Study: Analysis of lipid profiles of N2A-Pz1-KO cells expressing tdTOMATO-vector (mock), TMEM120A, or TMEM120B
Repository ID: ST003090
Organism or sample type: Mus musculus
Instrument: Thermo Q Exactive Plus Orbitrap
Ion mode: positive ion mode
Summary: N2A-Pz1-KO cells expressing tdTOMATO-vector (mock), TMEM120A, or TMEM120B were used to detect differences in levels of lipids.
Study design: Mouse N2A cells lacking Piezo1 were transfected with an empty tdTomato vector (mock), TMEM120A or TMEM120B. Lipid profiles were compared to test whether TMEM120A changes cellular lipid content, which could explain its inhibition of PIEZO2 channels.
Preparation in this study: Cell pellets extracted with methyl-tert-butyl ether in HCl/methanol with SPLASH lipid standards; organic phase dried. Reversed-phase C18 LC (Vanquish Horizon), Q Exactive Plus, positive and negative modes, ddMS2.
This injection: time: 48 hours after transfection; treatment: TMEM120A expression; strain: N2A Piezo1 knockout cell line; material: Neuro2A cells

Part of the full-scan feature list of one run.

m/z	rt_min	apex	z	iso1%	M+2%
508.3394	10.63	1.3e7	1	29	-
510.3912	10.73	1.3e7	1	29	5
532.3730	10.73	2.4e6	1	30	5
584.4277	10.75	1.2e6	1	30	7
339.2888	10.77	1.0e6	1	23	-
379.2812	10.78	3.7e6	1	23	2
374.3259	10.78	3.6e6	1	23	3
309.2418	10.79	3.3e6	1	20	2
357.2993	10.79	2.8e6	1	24	-
408.3678	10.82	8.4e6	1	25	3
391.3411	10.82	6.7e6	1	25	3
413.3230	10.83	1.3e7	1	26	3
436.3990	10.83	1.4e6	1	27	4
468.3442	10.85	3.1e6	1	24	4
534.3548	10.85	1.9e6	1	30	6
439.3388	10.99	2.5e6	1	28	4
346.2736	11.00	5.1e6	1	24	3
351.2289	11.00	1.8e6	1	26	-
417.3568	11.02	1.0e6	1	28	4
434.3835	11.03	2.2e6	1	27	4
322.2736	11.04	3.3e6	1	22	2
327.2289	11.05	2.1e6	1	24	3
552.4017	11.14	1.4e6	1	32	6
317.3045	11.18	1.4e7	1	21	2
334.3311	11.18	8.7e6	1	20	2
339.2864	11.20	1.8e7	1	22	2
724.5113	11.21	1.0e6	1	41	10
348.2891	11.26	3.1e6	1	24	3
353.2445	11.34	1.0e6	1	22	-
366.3052	11.36	1.2e6	-	-	-
578.4173	11.36	1.1e6	1	36	6
360.3466	11.37	5.5e6	1	24	3
306.2762	11.37	2.8e6	1	20	2
343.3201	11.38	4.6e6	1	22	2
365.3020	11.39	5.3e6	-	-	-
386.3429	11.40	9.6e5	1	22	-
536.3705	11.43	3.7e6	1	31	5
381.2969	11.44	3.8e6	1	22	3
310.3099	11.44	1.4e6	1	21	-
341.3045	11.44	1.1e6	1	22	-
402.3380	11.44	1.0e6	1	23	-
359.3151	11.45	3.8e6	1	23	3
376.3416	11.45	3.6e6	1	23	2
437.2867	11.47	1.2e6	1	25	-
432.3314	11.48	4.0e6	-	-	-
433.3348	11.51	9.8e5	-	-	-
357.3470	11.53	1.2e6	1	24	-
401.3409	11.54	9.0e5	-	-	-
327.2265	11.61	1.4e6	1	20	-
371.3626	11.64	9.1e5	-	-	-
467.3507	11.65	9.7e5	1	25	-
776.2956	11.66	9.4e5	-	-	-
436.3991	11.66	9.4e6	1	27	4
464.4302	11.66	1.1e6	1	25	-
441.3542	11.67	9.2e6	1	28	3
419.3724	11.67	5.8e6	1	26	4
350.3047	11.72	1.4e6	1	24	-
436.3417	11.75	1.5e6	1	27	-
493.4074	11.75	1.2e6	-	-	-
413.2656	11.77	1.9e6	1	25	4
391.2836	11.78	1.2e7	1	27	3
478.3884	11.78	5.9e6	1	32	5
492.4040	11.78	3.7e6	-	-	-
736.5111	11.79	5.5e6	1	43	11
416.3727	11.82	1.5e6	-	-	-
388.3415	11.83	2.7e6	1	26	3
371.3150	11.84	9.1e6	1	24	3
472.4354	11.84	2.3e6	1	33	-
458.4196	11.85	3.7e6	1	29	-
393.2965	11.85	1.9e6	1	26	4
325.3095	11.85	1.9e6	1	24	3
365.3021	11.85	9.7e5	1	22	-
320.2918	11.85	1.3e6	1	21	-
678.9025	11.91	4.2e6	2	76	-
341.3521	11.91	1.3e6	-	-	-
762.5266	11.95	2.4e6	1	44	11
577.3631	11.99	1.4e6	2	65	-
1153.7190	11.99	9.1e5	1	71	23
367.3175	12.03	1.3e7	1	23	3
345.3357	12.03	1.3e7	1	22	2
362.3622	12.03	1.1e7	1	23	3
606.4483	12.03	1.2e6	1	37	-
360.2891	12.04	1.9e6	1	26	-
390.3933	12.04	9.7e5	1	26	-
336.2892	12.10	2.9e6	1	23	3
494.5651	12.14	1.2e6	1	36	-
312.2891	12.17	1.5e6	-	-	-
383.3987	12.17	2.9e6	1	25	3
540.4251	12.18	4.7e6	1	36	6
774.2795	12.18	2.1e6	1	35	-
400.3777	12.18	1.2e6	1	28	-
312.3254	12.20	3.3e6	1	22	2
675.6750	12.20	1.4e6	1	51	13
722.5317	12.21	1.9e6	1	41	-
338.3411	12.22	3.7e7	1	25	-
360.3229	12.22	1.4e7	1	24	3
465.3178	12.26	2.4e6	1	29	-
329.2421	12.27	1.1e6	1	17	-
460.3624	12.28	8.1e6	1	27	4
488.3937	12.30	9.9e5	1	26	6
